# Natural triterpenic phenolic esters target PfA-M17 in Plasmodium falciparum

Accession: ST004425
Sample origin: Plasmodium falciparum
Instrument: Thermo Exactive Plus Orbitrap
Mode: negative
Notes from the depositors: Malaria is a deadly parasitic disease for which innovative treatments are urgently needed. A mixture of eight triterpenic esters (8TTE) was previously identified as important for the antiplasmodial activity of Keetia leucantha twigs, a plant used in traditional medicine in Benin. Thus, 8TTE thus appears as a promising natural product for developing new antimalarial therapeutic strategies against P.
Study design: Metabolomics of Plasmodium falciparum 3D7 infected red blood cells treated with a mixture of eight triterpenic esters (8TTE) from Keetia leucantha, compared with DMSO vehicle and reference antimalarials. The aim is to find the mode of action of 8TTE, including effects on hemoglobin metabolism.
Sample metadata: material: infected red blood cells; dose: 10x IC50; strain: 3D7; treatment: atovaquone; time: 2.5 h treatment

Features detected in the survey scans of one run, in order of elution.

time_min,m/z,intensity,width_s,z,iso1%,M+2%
10.53,261.031,5.3e5,3,-,-,-
10.56,116.928,7.5e5,58,-,-,-
10.57,201.025,4.2e6,6,1,7,14
10.57,199.001,1.3e6,6,1,4,-
10.57,202.987,7.3e5,17,-,-,-
10.57,202.026,5.3e5,18,1,17,8
10.58,248.032,1.3e6,2,-,-,-
10.60,245.034,7.0e5,17,-,-,-
10.61,223.019,1.7e6,2,-,-,-
10.61,283.028,9.4e5,17,1,7,15
10.61,205.028,9.0e5,7,1,7,5
10.62,248.032,4.5e6,5,1,9,1
10.62,299.005,2.0e6,18,1,9,-
10.62,234.975,9.4e5,32,1,7,-
10.62,148.007,6.7e5,7,1,5,-
10.62,230.022,5.9e5,5,1,8,-
10.64,200.165,1.4e6,5,-,-,-
10.64,130.944,5.0e5,40,-,-,-
10.65,217.107,9.8e5,56,-,-,-
10.70,218.139,2.1e6,5,-,-,-
10.70,223.019,1.7e6,5,-,-,-
10.72,200.165,1.6e6,5,-,-,-
10.85,245.113,1.5e6,7,1,11,4
10.90,226.144,1.7e6,26,1,12,-
10.94,352.063,5.2e5,6,1,12,8
10.96,485.134,7.5e5,7,1,20,5
10.96,129.055,5.6e5,33,1,6,-
10.98,276.198,3.9e6,21,-,-,-
10.98,218.139,2.4e6,23,-,-,-
10.98,200.165,2.0e6,21,-,-,-
10.98,296.183,1.6e6,23,-,-,-
11.00,215.184,3.3e6,22,-,-,-
11.01,275.201,8.9e5,21,1,15,56
11.01,390.285,5.8e5,21,1,24,-
11.06,219.087,8.1e5,4,-,-,-
11.10,423.151,7.1e5,6,1,17,-
11.11,199.022,4.2e6,7,1,7,-
11.12,257.027,4.5e6,6,1,9,2
11.14,352.063,9.2e5,6,1,12,9
11.15,221.004,5.2e5,8,1,7,-
11.16,217.002,2.5e6,2,-,-,-
11.17,200.165,1.2e6,2,-,-,-
11.21,217.002,3.4e6,29,-,-,-
11.21,117.055,7.3e5,25,1,5,-
11.22,200.165,2.2e6,6,-,-,-
11.22,332.145,9.4e5,6,1,14,-
11.25,372.140,3.6e6,6,1,17,1
11.28,116.928,5.1e5,46,-,-,-
11.29,169.048,2.2e6,8,-,-,-
11.31,200.165,2.3e6,5,-,-,-
11.31,130.944,5.2e5,56,-,-,-
11.36,209.058,1.3e6,11,-,-,-
11.40,195.033,4.0e6,6,1,7,5
11.42,209.058,1.6e6,4,-,-,-
11.43,276.198,5.3e6,27,1,12,-
11.43,296.183,2.1e6,40,-,-,-
11.43,275.201,1.2e6,27,1,15,55
11.43,390.285,8.8e5,52,-,-,-
11.43,429.368,7.5e5,22,1,24,-
11.45,169.048,4.4e6,10,-,-,-
11.45,129.055,1.6e6,8,1,7,-
11.46,209.058,1.9e6,2,-,-,-
11.49,173.081,4.9e6,8,-,-,-
11.49,261.133,2.5e6,6,-,-,-
11.49,232.118,2.1e6,19,-,-,-
11.50,388.269,1.7e6,46,-,-,-
11.51,122.024,4.1e6,4,1,7,-
11.51,218.102,7.3e5,3,-,-,-
11.55,122.024,4.2e6,4,1,7,-
11.57,209.058,2.8e6,6,-,-,-
11.58,218.102,3.1e6,6,1,9,-
11.58,232.118,2.6e6,7,-,-,-
11.58,159.066,1.6e6,8,1,8,-
11.61,197.079,2.5e6,5,-,-,-
11.63,234.105,2.2e6,16,-,-,-
11.63,324.215,5.3e5,36,-,-,-
11.70,219.086,2.1e6,49,-,-,-
11.70,245.033,1.4e6,35,1,11,-
11.70,242.175,1.1e6,44,1,13,-
11.70,185.042,8.6e5,54,-,-,-
11.70,155.032,5.5e5,36,-,-,-
11.71,344.279,7.5e5,50,-,-,-
11.73,209.058,3.5e6,9,-,-,-
11.73,173.129,5.3e5,54,-,-,-
11.76,218.139,5.4e6,19,-,-,-
11.76,209.058,3.4e6,2,1,10,-
11.76,177.076,2.9e6,9,-,-,-
11.76,234.105,2.7e6,8,-,-,-
11.76,251.050,1.5e6,29,-,-,-
11.76,262.165,1.3e6,38,1,14,-
11.80,359.156,9.0e5,6,1,18,-
11.80,270.170,8.6e5,395,-,-,-
11.82,141.092,6.0e5,58,-,-,-
11.82,213.074,5.1e5,30,-,-,-
11.83,279.082,1.2e6,24,-,-,-
11.84,262.129,1.4e6,38,-,-,-
11.86,209.058,3.5e6,3,-,-,-
11.87,211.055,1.2e6,37,1,10,16
11.87,290.160,9.4e5,28,-,-,-
11.87,273.065,7.9e5,28,-,-,-
11.87,247.118,6.4e5,30,-,-,-
11.88,275.088,1.9e6,6,1,11,-
11.88,208.074,5.9e5,40,-,-,-
11.89,209.058,3.6e6,2,-,-,-
11.89,277.128,9.1e5,35,1,15,-
11.92,283.054,6.8e5,6,1,11,-
11.93,209.058,3.3e6,6,-,-,-
11.93,243.061,8.0e5,6,1,10,-
11.93,174.113,6.9e5,41,-,-,-
11.95,488.235,4.4e6,6,1,20,3
11.98,232.118,3.4e6,28,-,-,-
11.98,200.165,2.4e6,33,1,12,-
11.98,141.055,6.2e5,21,-,-,-
11.99,346.124,2.8e6,6,1,15,-
11.99,216.160,2.0e6,26,1,12,-
11.99,289.212,1.3e6,35,1,12,-
11.99,373.306,1.1e6,51,1,20,-
11.99,490.178,8.4e5,6,1,17,-
12.02,263.149,2.0e6,28,1,14,-
12.02,217.107,1.9e6,54,-,-,-
12.02,229.046,1.4e6,5,1,8,-
12.02,245.138,1.0e6,28,1,14,-
12.02,228.196,9.7e5,24,1,15,-
12.02,269.038,7.2e5,5,1,10,-
12.02,194.095,5.4e5,35,-,-,-
12.02,317.243,5.1e5,27,-,-,-
12.02,304.078,1.7e6,5,1,11,-
12.02,235.118,1.6e6,55,-,-,-
12.02,359.156,8.3e5,6,1,17,-
12.03,132.030,2.8e6,2,-,-,-
12.03,158.118,2.1e6,31,1,9,-
12.03,229.191,8.7e5,24,-,-,-
12.03,149.062,8.1e5,26,-,-,-
12.04,246.170,5.4e6,22,1,14,-
12.04,260.149,2.6e6,28,-,-,-
12.04,172.097,2.0e6,40,-,-,-
12.04,230.175,1.9e6,37,-,-,-
12.04,174.085,1.2e6,30,-,-,-
12.05,131.034,1.3e6,6,-,-,-
12.05,133.014,5.4e5,8,-,-,-
12.06,257.038,2.2e6,6,1,8,-
12.06,285.069,1.2e6,4,1,10,-
12.06,197.017,5.2e5,4,-,-,-
12.07,134.034,8.9e5,3,-,-,-
12.07,114.019,5.1e5,2,-,-,-
12.08,275.088,2.8e6,6,1,10,-
12.08,115.003,2.0e6,2,-,-,-
12.08,157.025,1.2e6,3,-,-,-
12.08,318.093,9.4e5,6,1,13,-
12.09,274.960,1.2e6,3,-,-,-
12.10,158.009,4.4e6,3,1,6,1
12.10,451.130,5.4e5,5,1,19,-
12.11,133.033,5.3e6,5,-,-,-
12.11,134.034,1.0e6,5,1,4,-
12.12,176.032,2.6e6,10,1,5,-
12.12,175.099,1.4e6,6,1,7,-
12.12,175.020,8.0e5,7,-,-,-
12.14,352.076,1.8e6,7,-,-,-
12.14,114.019,1.1e6,9,-,-,-
12.15,158.009,4.8e6,7,1,6,-
12.15,115.003,2.8e6,8,1,5,2
12.15,127.480,9.8e5,8,-,-,-
12.15,389.167,5.8e5,7,-,-,-
12.17,133.014,6.7e5,7,-,-,-
12.17,121.029,5.8e5,5,1,13,-
12.18,218.139,4.4e6,5,-,-,-
12.18,175.051,1.7e6,3,-,-,-
12.18,175.018,1.1e6,4,-,-,-
12.18,175.099,1.0e6,6,-,-,-
12.18,174.972,9.6e5,6,-,-,-
12.19,174.706,5.6e5,6,-,-,-
12.20,373.060,3.1e6,13,-,-,-
12.20,274.960,1.3e6,9,-,-,-
12.20,175.097,7.4e5,3,-,-,-
12.20,549.103,7.1e5,11,-,-,-
12.20,351.067,5.5e5,5,-,-,-
12.21,351.069,5.3e5,4,-,-,-
12.22,133.033,4.4e6,6,-,-,-
12.22,257.038,2.1e6,9,-,-,-
12.22,197.079,1.2e6,3,-,-,-
12.22,191.092,9.7e5,4,-,-,-
12.22,175.002,5.6e5,9,-,-,-
12.22,363.034,5.3e5,6,1,15,-
12.22,147.029,7.7e5,11,-,-,-
12.23,285.069,9.5e5,8,1,10,-
12.24,360.140,5.5e5,6,1,16,-
12.25,356.102,6.4e5,6,1,18,-
12.26,232.118,2.3e6,14,-,-,-
12.26,261.072,2.1e6,7,1,10,-
12.26,474.234,1.5e6,6,1,25,4
12.26,129.055,8.2e5,12,1,8,-
12.26,131.035,6.3e5,12,-,-,-
12.27,332.145,3.4e6,6,1,14,-
12.28,260.149,1.9e6,13,1,13,-
12.28,216.160,1.6e6,12,-,-,-
12.28,228.196,7.2e5,12,-,-,-
12.29,141.016,3.5e6,2,-,-,-
12.29,152.071,1.1e6,5,1,9,-
12.31,200.165,2.6e6,6,-,-,-
12.32,261.133,5.0e6,13,1,14,1
12.32,133.014,3.9e6,6,-,-,-
12.32,263.149,2.3e6,12,1,14,-
12.32,217.107,2.0e6,16,-,-,-
12.32,149.062,1.1e6,12,1,5,10
12.32,262.165,1.1e6,12,-,-,-
12.32,209.058,8.6e5,12,1,9,37
12.32,247.118,5.8e5,12,-,-,-
12.33,197.079,5.4e6,8,1,9,1
12.33,172.097,1.9e6,10,-,-,-
12.33,235.118,1.8e6,13,-,-,-
12.33,276.198,1.4e6,12,-,-,-
12.33,230.175,1.4e6,11,1,13,-
12.33,245.139,1.3e6,13,1,13,-
12.33,234.134,9.6e5,13,-,-,-
12.33,245.033,7.6e5,10,1,10,-
12.33,159.066,6.1e5,14,-,-,-
12.34,174.113,6.4e5,12,1,8,-
12.35,158.118,2.5e6,12,1,9,-
12.35,219.086,9.8e5,13,-,-,-
12.35,174.022,5.4e5,6,-,-,-
12.36,200.165,3.2e6,3,-,-,-
12.36,229.046,1.5e6,6,1,10,-
12.36,373.306,9.0e5,10,-,-,-
12.36,358.125,8.2e5,10,1,16,-
12.36,114.092,5.7e5,12,-,-,-
12.36,228.160,5.6e5,13,-,-,-
12.36,279.082,5.1e5,9,1,11,-
12.37,115.003,2.9e6,3,-,-,-
12.37,317.243,8.2e5,12,1,16,-
12.37,269.038,7.5e5,6,1,8,-
12.37,472.167,7.1e5,8,1,22,-
12.37,251.050,6.1e5,8,-,-,-
12.37,194.095,5.3e5,11,-,-,-
12.44,133.011,4.1e6,2,1,5,4
12.44,215.017,2.6e6,3,1,7,-
12.44,133.033,8.0e5,3,-,-,-
12.44,245.113,6.7e5,7,1,14,-
12.44,132.994,5.9e5,2,-,-,-
12.45,243.048,1.6e6,9,1,11,-
12.45,133.056,1.2e6,2,1,5,-
12.46,133.057,1.0e6,2,1,6,-
12.46,132.972,9.8e5,1,-,-,-
12.46,133.025,7.5e5,8,-,-,-
12.46,133.023,6.0e5,4,-,-,-
12.47,289.017,3.7e6,5,1,10,2
12.47,135.018,3.4e6,7,-,-,-
12.47,215.017,2.7e6,6,1,7,2
12.47,267.035,2.1e6,5,1,7,-
12.47,274.024,1.7e6,6,1,12,36
12.47,132.972,1.2e6,6,-,-,-
12.47,133.030,5.9e5,7,-,-,-
12.49,147.029,4.9e6,2,-,-,-
12.49,174.956,5.4e5,13,-,-,-
12.50,218.139,5.0e6,2,-,-,-
12.50,173.081,3.3e6,5,-,-,-
12.50,138.055,2.6e6,2,-,-,-
12.51,141.055,6.4e5,3,-,-,-
12.51,444.209,5.5e5,6,-,-,-
12.54,182.045,4.0e6,5,1,8,-
12.54,129.019,2.9e6,5,1,5,-
12.55,123.032,1.6e6,5,1,6,-
12.55,264.048,5.2e5,5,-,-,-
12.56,192.095,4.1e6,3,-,-,-
12.56,246.170,3.6e6,25,-,-,-
12.57,158.118,2.0e6,31,1,9,-
12.57,145.050,9.8e5,7,1,6,-
12.57,373.306,8.6e5,17,1,21,-
12.57,177.022,6.4e5,6,-,-,-
12.58,289.212,1.7e6,22,-,-,-
12.58,219.142,7.7e5,31,-,-,-
12.60,132.030,2.0e6,14,-,-,-
12.60,141.055,1.7e6,9,1,9,-
12.60,229.191,1.4e6,18,-,-,-
12.61,191.087,6.0e5,5,-,-,-
12.61,317.243,6.0e5,20,-,-,-
12.63,245.033,7.2e5,30,-,-,-
12.64,236.023,9.1e5,5,-,-,-
12.64,152.071,8.8e5,5,1,9,-
12.64,390.285,5.8e5,29,1,22,-
12.64,273.095,5.7e5,12,1,12,-
12.64,210.149,5.3e5,32,-,-,-
12.67,173.129,5.1e5,31,-,-,-
12.68,177.076,3.4e6,13,-,-,-
12.68,302.098,2.6e6,6,1,11,-
12.68,185.042,6.0e5,20,-,-,-
12.69,474.183,7.1e5,5,1,16,-
12.72,200.165,4.6e6,20,1,12,-
12.72,172.097,2.3e6,31,-,-,-
12.72,217.107,2.2e6,32,-,-,-
12.72,276.198,1.9e6,30,-,-,-
12.72,245.138,9.5e5,31,-,-,-
12.72,170.051,8.7e5,31,-,-,-
12.72,296.183,8.5e5,17,-,-,-
12.72,251.050,8.3e5,20,1,9,-
12.72,262.165,8.3e5,31,-,-,-
12.72,223.019,5.8e5,28,-,-,-
12.72,129.055,5.1e5,30,-,-,-
12.73,197.079,3.3e6,17,-,-,-
12.73,159.066,1.1e6,31,1,8,-
12.74,177.076,3.5e6,5,-,-,-
12.74,440.250,5.9e5,6,1,20,-
12.77,236.023,1.1e6,5,1,9,-
12.78,261.133,3.3e6,21,-,-,-
12.78,174.040,3.2e6,5,1,7,-
12.78,263.149,1.5e6,31,-,-,-
12.78,217.002,1.1e6,31,1,7,-
12.78,219.086,1.0e6,31,-,-,-
12.78,240.160,1.0e6,12,1,13,-
12.78,362.119,7.1e5,5,1,16,-
12.78,216.160,6.8e5,32,1,12,-
12.79,245.113,1.7e6,5,1,11,-
12.79,227.103,6.3e5,5,1,11,-
12.84,343.075,8.5e5,6,1,13,-
12.84,131.071,7.0e5,23,-,-,-
12.85,523.151,8.3e5,4,1,18,-
12.86,159.029,5.2e5,6,-,-,-
12.87,145.050,8.4e5,8,-,-,-
12.89,133.014,4.0e6,10,-,-,-
12.90,218.139,4.3e6,5,-,-,-
12.90,200.165,2.2e6,9,-,-,-
12.90,230.175,1.7e6,28,1,14,-
12.90,209.058,7.2e5,30,-,-,-
12.90,174.113,6.5e5,31,1,11,-
12.91,173.081,5.1e6,5,-,-,-
12.91,261.133,3.2e6,5,-,-,-
12.91,259.129,8.1e5,5,1,14,-
12.91,257.077,6.6e5,5,1,13,-
12.93,234.106,8.9e5,32,1,11,-
12.94,243.061,2.1e6,5,1,10,-
12.97,177.076,2.6e6,3,-,-,-
12.97,268.191,7.0e5,14,1,19,-
12.97,341.243,6.3e5,31,-,-,-
12.98,244.191,4.5e6,23,-,-,-
12.98,218.139,3.9e6,3,-,-,-
12.98,261.133,3.3e6,3,1,13,4
12.98,197.079,2.7e6,4,-,-,-
12.98,304.176,1.5e6,13,1,15,-
12.98,147.066,1.1e6,14,1,7,-
12.98,260.149,9.1e5,31,-,-,-
12.98,115.040,8.9e5,12,-,-,-
12.98,290.160,8.5e5,16,1,15,-
12.98,280.131,7.0e5,10,1,12,31
12.98,332.207,6.8e5,10,1,19,-
12.98,145.086,3.0e6,8,1,9,-
12.98,202.108,1.9e6,9,-,-,-
12.98,256.191,1.4e6,12,1,14,-
12.98,174.956,1.2e6,25,-,-,-
12.98,262.129,1.1e6,10,1,12,-
12.98,238.084,5.2e5,8,-,-,-
12.99,143.071,1.1e6,10,-,-,-
13.00,258.206,2.4e6,8,-,-,-
13.00,161.045,6.0e5,6,-,-,-
13.01,117.055,2.0e6,10,-,-,-
13.01,232.045,1.9e6,2,1,9,-
13.01,166.996,1.1e6,3,-,-,-
13.01,157.050,1.0e6,8,1,8,-
13.02,376.135,2.1e6,5,1,18,-
13.02,218.066,1.6e6,3,1,11,-
13.02,245.077,1.5e6,2,-,-,-
13.05,215.184,1.0e6,5,-,-,-
13.07,306.066,4.4e6,7,2,23,-
13.08,917.217,4.1e6,5,2,77,-
13.12,316.114,5.4e5,6,1,15,-
13.13,228.196,3.4e6,3,-,-,-
13.15,633.124,9.9e5,12,-,-,-
13.15,246.061,6.8e5,5,1,11,-
13.16,218.139,2.9e6,6,-,-,-
13.16,417.198,1.7e6,5,1,17,-
13.16,160.024,1.2e6,12,-,-,-
13.17,554.121,1.8e6,6,1,20,7
13.19,173.081,4.7e6,9,-,-,-
13.19,290.160,6.3e5,21,1,15,-
13.19,143.034,5.1e5,7,-,-,-
13.20,233.102,4.4e6,2,-,-,-
13.20,218.139,3.2e6,2,-,-,-
13.20,258.206,3.1e6,9,1,16,-
13.20,238.084,5.3e5,8,1,10,33
13.20,245.138,5.1e5,28,-,-,-
13.21,159.066,3.8e6,9,1,8,-
13.21,275.088,2.5e6,6,1,10,-
13.21,217.107,1.3e6,33,-,-,-
13.21,112.985,7.8e5,9,-,-,-
13.23,233.102,4.4e6,3,-,-,-
13.23,218.139,3.1e6,3,-,-,-
13.23,158.082,1.0e6,6,1,8,-
13.23,173.081,4.6e6,3,-,-,-
13.23,143.071,3.0e6,9,1,9,-
13.23,359.254,1.4e6,17,1,21,-
13.23,276.198,1.1e6,20,-,-,-
13.23,187.097,9.6e5,6,1,9,-
13.23,263.149,8.1e5,27,1,14,-
13.23,260.149,7.9e5,29,1,15,-
13.23,228.051,6.1e5,5,-,-,-
13.23,360.047,5.5e5,5,-,-,-
13.23,387.285,5.5e5,16,1,22,-
13.24,174.956,2.1e6,9,-,-,-
13.24,145.050,1.7e6,6,1,7,-
13.26,246.170,1.6e6,29,1,16,-
13.26,149.062,6.0e5,27,-,-,-
13.28,129.019,3.6e6,6,1,6,-
